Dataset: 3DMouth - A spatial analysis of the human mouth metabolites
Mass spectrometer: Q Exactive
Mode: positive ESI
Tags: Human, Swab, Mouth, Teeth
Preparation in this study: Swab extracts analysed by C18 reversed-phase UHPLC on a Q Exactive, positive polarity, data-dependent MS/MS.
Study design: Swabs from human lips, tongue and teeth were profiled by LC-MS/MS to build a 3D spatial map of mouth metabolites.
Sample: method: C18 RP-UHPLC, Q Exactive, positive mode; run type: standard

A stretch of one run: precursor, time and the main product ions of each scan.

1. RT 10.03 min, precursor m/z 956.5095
**above 50% of base peak** 103.0757
**15-50%** 147.1015
**below 15%** 87.0453, 89.0602, 91.0588, 95.0174, 104.0793, 133.0876, 147.0477, 167.0569, 195.0522, 225.0459, 227.0254, 299.0670

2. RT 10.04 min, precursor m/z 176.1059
**above 50% of base peak** 135.0791, 176.1057
**15-50%** 82.0531, 95.0608, 134.0713
**below 15%** 93.0451, 94.0530, 108.0685, 120.0557, 136.0741, 136.0855, 137.0821, 153.0895, 161.0820

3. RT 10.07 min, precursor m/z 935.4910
**above 50% of base peak** 103.0757
**15-50%** 147.1033
**below 15%** 87.0454, 89.0602, 91.0588, 95.0174, 104.0801, 117.0926, 133.0877, 147.0472, 225.0426, 227.0243, 285.0141, 299.0666

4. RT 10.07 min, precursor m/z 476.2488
**above 50% of base peak** 200.2371
**15-50%** 155.0705, 201.2407, 433.2156
**below 15%** 85.0773, 87.0929, 98.9853, 111.0451, 112.0882, 173.0826, 217.1085, 303.7764, 389.1876, 433.9783

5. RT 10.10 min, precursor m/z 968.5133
**above 50% of base peak** 103.0757
**15-50%** 147.1035
**below 15%** 87.0449, 89.0602, 91.0587, 95.0164, 104.0793, 133.0877, 147.0472, 191.0755, 225.0464, 227.0241, 299.0663, 447.3528

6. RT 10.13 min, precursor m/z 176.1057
**above 50% of base peak** 134.0713, 135.0791, 176.1057
**15-50%** 82.0531, 95.0608
**below 15%** 93.0452, 94.0530, 108.0685, 120.0558, 136.0741, 136.0856, 137.0820, 153.0895, 161.0820

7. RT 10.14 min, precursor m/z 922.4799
**above 50% of base peak** 103.0757
**15-50%** 147.1014
**below 15%** 87.0455, 89.0603, 91.0585, 95.0166, 104.0802, 133.0877, 145.0689, 147.0471, 167.0563, 225.0463, 285.0133, 299.0666

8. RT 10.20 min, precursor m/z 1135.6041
**above 50% of base peak** 103.0757
**15-50%** 147.1035
**below 15%** 87.0451, 89.0603, 95.0173, 104.0803, 117.0923, 133.0874, 147.0488, 225.0463, 226.0470, 227.0239, 299.0663, 447.3517

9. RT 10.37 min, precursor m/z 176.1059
**above 50% of base peak** 134.0713, 135.0791, 176.1055
**15-50%** 82.0531, 94.0530, 95.0608, 136.0859
**below 15%** 93.0452, 108.0685, 110.0716, 120.0558, 136.0741, 137.0820, 161.0819

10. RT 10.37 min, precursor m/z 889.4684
**above 50% of base peak** 103.0757
**15-50%** 147.1015
**below 15%** 87.0452, 89.0602, 91.0587, 95.0175, 104.0798, 133.0878, 145.0693, 147.0490, 195.0523, 225.0461, 299.0635, 447.3559

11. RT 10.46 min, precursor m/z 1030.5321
**above 50% of base peak** 103.0757
**15-50%** 147.1016
**below 15%** 87.0450, 89.0602, 91.0587, 95.0174, 104.0799, 117.0924, 133.0874, 147.0490, 225.0462, 227.0250, 299.0661, 447.3533

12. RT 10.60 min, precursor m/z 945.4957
**above 50% of base peak** 103.0757
**below 15%** 87.0451, 89.0603, 91.0583, 95.0174, 104.0803, 117.0918, 133.0871, 147.0489, 147.1034, 148.1063, 225.0453, 285.0137, 299.0665
